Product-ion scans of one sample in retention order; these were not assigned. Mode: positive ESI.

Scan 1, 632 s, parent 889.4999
589.5176 = 999
590.5213 = 971
604.5370 = 574
603.5336 = 466
592.5361 = 432
602.5221 = 412
591.5333 = 355
601.5188 = 308
576.5059 = 239
872.7771 = 219
575.5018 = 196
616.5372 = 193
618.5527 = 152
615.5336 = 141
617.5497 = 103

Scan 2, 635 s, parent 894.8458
894.8417 = 999
88.1136 = 148
578.5259 = 67
577.5219 = 51
835.6202 = 35
551.5033 = 24
552.5103 = 22
711.6289 = 21
834.7609 = 14
59.0624 = 13
549.5106 = 13
579.5294 = 11
689.6633 = 9
711.6021 = 8
184.0724 = 8
877.7241 = 8
623.5002 = 6
621.5457 = 6

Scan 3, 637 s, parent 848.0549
576.5134 = 999
575.5033 = 836
549.4950 = 677
550.4875 = 483
574.4885 = 323
548.4865 = 305
184.0746 = 288
662.6110 = 269
577.5211 = 247
548.4663 = 196
573.4888 = 178
552.4999 = 133
551.5035 = 133
789.6453 = 132
547.4891 = 129
550.5214 = 111
663.6064 = 97
662.6314 = 97

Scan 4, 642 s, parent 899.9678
602.5207 = 999
600.5028 = 755
601.5153 = 726
882.7649 = 521
599.5031 = 327
603.5336 = 176
184.0726 = 132
578.5250 = 111
604.5430 = 100
577.5164 = 55
626.5165 = 55
576.5065 = 49
864.7651 = 43

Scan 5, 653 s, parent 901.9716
602.5232 = 999
601.5182 = 532
604.5373 = 516
603.5327 = 389
884.7706 = 206
184.0730 = 127

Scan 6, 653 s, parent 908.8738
607.5525 = 999
608.5591 = 922
606.5468 = 778
609.5606 = 582
605.5426 = 513
604.5373 = 181
634.5804 = 85
891.8264 = 81
59.0629 = 71
579.5282 = 70
635.5848 = 68
610.5764 = 67
603.5311 = 66
633.5776 = 64
578.5193 = 59
580.5339 = 53
577.5150 = 50
904.8406 = 41

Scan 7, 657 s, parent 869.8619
581.5405 = 999
582.5438 = 812
580.5372 = 556
579.5325 = 117

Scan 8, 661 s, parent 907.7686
606.5532 = 999
605.5496 = 665
608.5684 = 653
634.5848 = 532
607.5643 = 397
578.5222 = 311
633.5806 = 265
577.5182 = 194
580.5375 = 181
579.5334 = 121
552.5054 = 64
890.8210 = 53

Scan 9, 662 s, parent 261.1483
98.9738 = 999
160.0343 = 575
99.9806 = 239
159.9970 = 182
158.9966 = 181
226.1547 = 144
101.9519 = 97
141.0013 = 57

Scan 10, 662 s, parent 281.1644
151.0282 = 999
150.0264 = 858
149.0233 = 594
281.1631 = 232
207.0911 = 173
206.0886 = 96
205.0849 = 43

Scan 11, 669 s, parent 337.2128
59.0634 = 999
337.2125 = 480

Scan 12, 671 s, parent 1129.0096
1129.0099 = 999
855.7455 = 258
575.5046 = 142
577.5125 = 115
829.7267 = 94
573.4878 = 77
601.5157 = 60
1111.9879 = 44
599.5018 = 38
857.7568 = 38
603.5339 = 36
549.4866 = 23
831.7326 = 17
837.7386 = 16
547.4631 = 11
551.5034 = 11

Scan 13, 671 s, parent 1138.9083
1138.9109 = 999
502.2880 = 347
752.5533 = 250
459.2478 = 31

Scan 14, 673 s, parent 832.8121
832.8089 = 999
535.5460 = 449
559.5408 = 346
561.5620 = 58
533.5288 = 42
815.7817 = 32

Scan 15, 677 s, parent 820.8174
549.4845 = 999
547.4728 = 598
575.4993 = 374
521.4582 = 285
547.5417 = 175
523.4678 = 158
549.5587 = 127
762.6013 = 109
521.5262 = 71
803.6938 = 58
603.5322 = 55
547.5683 = 45
577.5167 = 45

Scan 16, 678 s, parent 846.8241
575.5019 = 999
549.5583 = 482
547.4698 = 455
661.6105 = 419
573.4837 = 386
573.5551 = 314
549.4871 = 228
547.5402 = 189
575.5753 = 147
601.5148 = 118
184.0712 = 101
788.6180 = 99
829.7266 = 92
829.8005 = 43

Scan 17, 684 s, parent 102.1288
102.1271 = 999
60.0470 = 935
60.0835 = 264
58.0676 = 101
74.0985 = 63

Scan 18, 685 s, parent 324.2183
324.2143 = 999
149.0229 = 617
279.1571 = 447
205.0856 = 221
307.1917 = 48
306.1795 = 36
289.1526 = 35
80.9497 = 25

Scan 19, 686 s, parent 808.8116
535.5450 = 999
808.8074 = 602
790.6525 = 220
628.5921 = 101
563.5787 = 96
749.4973 = 70
625.5110 = 68
791.7897 = 65
184.0717 = 55
773.6536 = 41

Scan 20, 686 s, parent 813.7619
184.0730 = 999
813.7705 = 549
795.6811 = 253
633.6368 = 73
651.6508 = 67

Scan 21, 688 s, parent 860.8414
860.8391 = 999
563.5757 = 305
561.5577 = 292
587.5723 = 151
589.5861 = 119
675.6274 = 97
559.5458 = 30
575.5024 = 28
561.4880 = 24
843.8215 = 23
184.0723 = 20
563.5015 = 18
589.5173 = 16
533.5330 = 13

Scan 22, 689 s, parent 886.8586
886.8522 = 999
589.5854 = 462
587.5701 = 236
184.0717 = 86
869.8234 = 82
589.5168 = 25
601.5180 = 24

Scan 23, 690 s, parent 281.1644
151.0281 = 999
150.0260 = 874
149.0230 = 564
281.1646 = 221
207.0916 = 164
206.0896 = 80
121.0272 = 41

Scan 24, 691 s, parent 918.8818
918.8735 = 999
619.6002 = 874
621.6132 = 191
645.6190 = 151
603.5339 = 113
901.8529 = 91
647.6307 = 71
617.5806 = 43
591.5696 = 41
831.5909 = 39

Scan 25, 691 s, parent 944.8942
944.8884 = 999
645.6170 = 462
647.6329 = 321
927.8738 = 135
671.6364 = 103
603.5353 = 47
673.6453 = 39
643.5950 = 38
575.5111 = 33
619.5991 = 22
601.5211 = 21
617.5910 = 18

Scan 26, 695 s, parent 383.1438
301.1409 = 999
383.1445 = 122

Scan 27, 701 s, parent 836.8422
836.8364 = 999
563.5731 = 848
535.5474 = 126
777.5958 = 124
653.5965 = 83
577.5937 = 37
651.5396 = 37
563.5022 = 36

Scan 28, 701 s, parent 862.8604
862.8579 = 999
589.5875 = 366
563.5740 = 360
591.6046 = 205
533.5283 = 61
561.5584 = 55
535.5431 = 32
563.5005 = 27
519.5102 = 24
575.5781 = 20
845.8422 = 19
603.6076 = 17

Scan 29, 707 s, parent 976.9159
976.9214 = 999
894.6893 = 160
677.6450 = 129
703.6584 = 105
577.5177 = 89
675.6304 = 41
605.5484 = 31
705.6742 = 21
689.6456 = 20
835.6138 = 19
591.5291 = 15
940.6053 = 13
549.4891 = 11
691.6600 = 9
563.5057 = 8
711.6291 = 7
717.6731 = 7
959.9359 = 6

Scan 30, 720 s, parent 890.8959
890.8889 = 999
619.6392 = 212
591.6086 = 203
617.6228 = 137
561.5618 = 86
591.5339 = 78
547.5456 = 73
605.6205 = 51
603.6099 = 47
589.5905 = 42
533.5324 = 35
803.5588 = 34
603.5361 = 30
575.5731 = 30
873.8643 = 28
535.5485 = 28
563.5742 = 26
577.5166 = 21

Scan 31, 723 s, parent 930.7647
872.7076 = 999
631.5631 = 613
603.5339 = 332
913.8093 = 76
633.5782 = 65
184.0716 = 61
629.5460 = 49
630.5527 = 44

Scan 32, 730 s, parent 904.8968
605.5466 = 999
604.5357 = 502
603.5334 = 474
561.5613 = 146
605.6208 = 132
633.6524 = 100
887.8026 = 88
575.5765 = 86
631.5671 = 71
577.5165 = 69
631.6389 = 56
617.6232 = 49
589.5910 = 41

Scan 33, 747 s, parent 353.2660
353.2620 = 999
74.0978 = 486
75.1011 = 128
335.2899 = 30
248.9812 = 25

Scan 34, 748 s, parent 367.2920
88.1132 = 999
89.1162 = 353

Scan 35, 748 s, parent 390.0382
355.2891 = 999
373.3084 = 593
88.1135 = 388
355.2476 = 368
373.1951 = 269
355.2158 = 210
349.0612 = 208
129.0575 = 201
355.0672 = 193
329.9792 = 169
149.0211 = 148
373.1560 = 144
373.2548 = 144
346.0180 = 138
372.3183 = 126
284.8977 = 110
373.2286 = 108
372.3043 = 108

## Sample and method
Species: Mus musculus
This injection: treatment: high-fat diet plus streptozotocin, diet reversed to control; strain: C57BL/6; material: sciatic nerve; time: 24 weeks of age
Study: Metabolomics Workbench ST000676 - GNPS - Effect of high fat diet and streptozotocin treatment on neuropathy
